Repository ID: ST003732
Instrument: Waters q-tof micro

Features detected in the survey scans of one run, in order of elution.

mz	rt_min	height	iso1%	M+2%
923.721	6.93	1.8e3	-	-
923.758	6.93	1.5e3	-	-
903.763	6.93	1.4e3	-	-
664.662	6.94	7.2e3	54	10
948.743	6.94	2.9e3	77	30
646.651	6.94	1.1e4	53	10
722.711	6.94	4.6e3	-	-
835.621	6.94	2.7e3	83	27
819.650	6.94	2.4e3	-	-
700.653	6.94	1.5e3	-	-
686.643	6.94	1.2e4	54	-
702.617	6.94	6.1e3	-	-
1054.820	6.94	4.4e3	61	-
727.630	6.94	2.2e3	-	-
708.503	6.94	1.9e3	38	-
664.451	6.95	1.7e3	-	-
696.655	6.95	1.7e3	60	-
952.774	6.95	8.8e3	61	21
814.694	6.95	3.0e3	70	44
701.605	6.95	2.3e3	-	-
717.579	6.96	2.3e3	63	-
809.491	6.96	2.2e3	44	-
950.760	6.96	4.7e3	58	-
830.418	6.96	2.1e3	63	-
743.605	6.96	1.8e3	-	-
727.624	6.96	1.7e3	-	-
788.676	6.97	3.8e3	-	-
226.950	6.97	1.5e3	-	-
809.604	6.98	3.0e3	76	16
793.631	6.98	2.2e3	60	-
1080.838	6.98	2.3e3	66	-
367.336	6.98	2.9e3	27	-
964.702	6.98	1.8e3	-	-
896.709	6.99	6.6e3	58	24
922.725	6.99	5.7e3	63	15
703.582	6.99	2.3e3	-	-
1026.790	6.99	1.8e3	75	-
1052.803	7.01	2.2e3	70	46
922.751	7.01	2.0e3	-	-
761.599	7.01	1.4e3	-	-
326.378	7.02	1.5e3	-	-
885.683	7.03	1.8e3	-	-
906.848	7.03	3.1e3	53	15
636.661	7.03	1.9e3	-	-
805.702	7.04	3.3e3	-	-
785.607	7.04	1.2e4	51	22
769.632	7.04	8.4e3	53	19
848.689	7.04	1.7e3	-	-
779.683	7.04	3.9e3	72	24
734.582	7.05	3.0e3	-	-
600.571	7.05	2.3e3	45	-
806.707	7.05	2.2e3	-	-
850.714	7.05	1.5e3	-	-
779.689	7.05	5.2e3	54	18
578.589	7.05	3.6e3	40	-
791.689	7.05	2.2e3	-	-
792.705	7.05	3.9e3	39	-
790.692	7.06	3.5e3	68	-
767.690	7.06	3.0e3	-	-
722.512	7.06	1.8e3	-	-
753.668	7.06	1.6e3	52	-
712.645	7.06	8.4e3	52	15
1056.838	7.06	7.3e3	69	30
733.576	7.06	5.3e3	-	-
795.649	7.06	2.4e3	49	-
885.666	7.06	1.9e3	-	-
926.784	7.06	1.4e3	-	-
855.673	7.06	1.4e3	-	-
717.602	7.07	4.3e3	50	-
805.698	7.07	1.7e3	-	-
811.622	7.08	3.0e3	68	-
967.814	7.09	2.9e3	-	-
942.791	7.09	1.8e3	-	-
858.692	7.09	4.2e3	-	-
891.731	7.09	2.1e3	-	-
186.222	7.09	1.7e3	-	-
855.663	7.10	1.2e4	64	23
833.679	7.10	4.5e3	72	-
878.731	7.10	3.7e3	63	-
877.717	7.10	1.6e3	-	-
914.756	7.10	4.9e3	74	28
721.506	7.10	3.1e3	-	-
859.714	7.10	1.7e3	-	-
902.653	7.10	2.4e3	-	-
915.781	7.10	2.3e3	-	-
966.783	7.10	2.0e3	-	-
940.772	7.11	5.8e3	57	-
1028.803	7.12	5.5e3	66	-
1082.847	7.12	1.7e3	-	-
1080.845	7.12	1.4e3	-	-
736.729	7.12	5.4e3	59	14
288.922	7.12	1.4e3	-	-
678.677	7.12	1.0e4	50	12
716.632	7.12	6.2e3	51	23
1029.813	7.13	2.8e3	-	-
992.800	7.13	1.8e3	57	-
1018.818	7.13	1.6e3	62	-
913.667	7.13	1.5e3	-	-
821.663	7.13	1.4e3	-	-
866.721	7.14	1.8e3	77	-
871.670	7.14	3.8e3	32	-
887.663	7.14	2.9e3	38	-
845.666	7.15	2.1e3	-	-
861.637	7.15	1.8e3	-	-
832.688	7.15	1.5e3	-	-
889.741	7.15	1.9e3	-	-
791.698	7.15	1.6e3	-	-
811.611	7.15	1.5e3	-	-
996.331	7.15	4.2e3	49	32
840.704	7.15	1.9e3	71	-
994.328	7.16	3.7e3	-	-
915.759	7.16	2.6e3	-	-
888.741	7.16	4.4e3	-	-
995.334	7.16	3.8e3	-	-
886.760	7.17	2.7e3	58	-
548.476	7.17	1.8e3	-	-
791.687	7.17	1.6e3	-	-
837.634	7.17	1.5e3	-	-
811.631	7.17	1.5e3	-	-
886.768	7.17	2.6e3	-	-
858.730	7.17	1.4e3	45	-
978.784	7.18	1.6e3	-	-
897.694	7.18	1.5e3	69	-
892.740	7.18	2.6e3	45	-
918.755	7.19	2.8e3	60	32
843.722	7.19	1.7e3	-	-
778.699	7.19	1.9e3	-	-
978.793	7.19	1.9e3	-	-
845.677	7.19	1.6e3	59	91
109.101	7.19	1.6e3	-	-
821.671	7.19	1.4e3	-	-
547.472	7.20	4.6e3	-	-
603.441	7.20	2.1e3	39	-
894.738	7.20	1.6e3	58	23
936.775	7.20	1.4e3	-	-
245.227	7.20	1.4e3	-	-
509.363	7.20	1.5e3	-	-
577.433	7.20	1.5e3	-	-
455.318	7.20	1.5e3	-	-
251.127	7.20	1.5e3	-	-
535.374	7.20	1.4e3	42	-
886.770	7.20	1.4e3	-	-
149.133	7.20	2.4e3	-	-
263.128	7.20	2.2e3	-	-
919.758	7.20	2.0e3	-	-
177.164	7.20	1.8e3	-	-
781.612	7.20	1.7e3	65	-
327.304	7.20	1.5e3	-	-
191.179	7.20	1.5e3	-	-
399.252	7.20	1.5e3	-	-
601.517	7.20	1.4e3	-	-
575.502	7.21	6.1e3	49	14
1030.820	7.21	4.3e3	-	-
237.112	7.21	3.3e3	17	-
163.148	7.21	2.1e3	-	-
845.697	7.21	1.8e3	-	-
713.555	7.21	1.7e3	-	-
645.488	7.21	1.6e3	63	-
467.314	7.21	1.4e3	-	-
893.743	7.21	1.4e3	-	-
573.486	7.21	2.4e3	35	-
757.631	7.21	1.8e3	42	-
945.768	7.21	1.7e3	-	-
1057.838	7.21	1.7e3	-	-
231.211	7.21	1.5e3	-	-
671.503	7.21	1.4e3	-	-
732.630	7.21	1.4e3	-	-
726.659	7.22	4.5e3	51	15
816.714	7.22	4.5e3	65	22
731.614	7.22	2.6e3	36	-
860.744	7.22	2.0e3	53	-
217.195	7.22	1.7e3	24	-
747.596	7.22	1.4e3	-	-
1031.824	7.22	3.1e3	-	-
790.559	7.22	2.0e3	-	-
752.675	7.22	3.0e3	-	-
995.800	7.22	1.8e3	-	-
161.133	7.23	2.6e3	-	-
285.258	7.23	2.2e3	-	-
1158.001	7.23	2.1e3	-	-
243.210	7.23	1.6e3	-	-
601.519	7.23	1.6e3	41	28
1151.031	7.23	1.5e3	-	-
203.179	7.23	2.1e3	-	-
663.454	7.23	8.1e3	-	-
1157.008	7.23	7.8e3	41	-
584.534	7.23	2.3e3	-	-
175.149	7.23	2.2e3	-	-
994.787	7.23	2.1e3	63	-
135.117	7.23	1.9e3	-	-
1004.805	7.24	1.0e4	76	-
589.496	7.24	3.7e3	40	-
1056.838	7.24	3.4e3	67	-
1057.833	7.24	2.2e3	-	-
147.117	7.24	2.0e3	-	-
257.226	7.24	1.8e3	-	-
159.117	7.24	1.6e3	-	-
680.691	7.24	2.8e3	62	-
189.163	7.24	1.5e3	-	-
1156.001	7.24	7.0e3	-	-
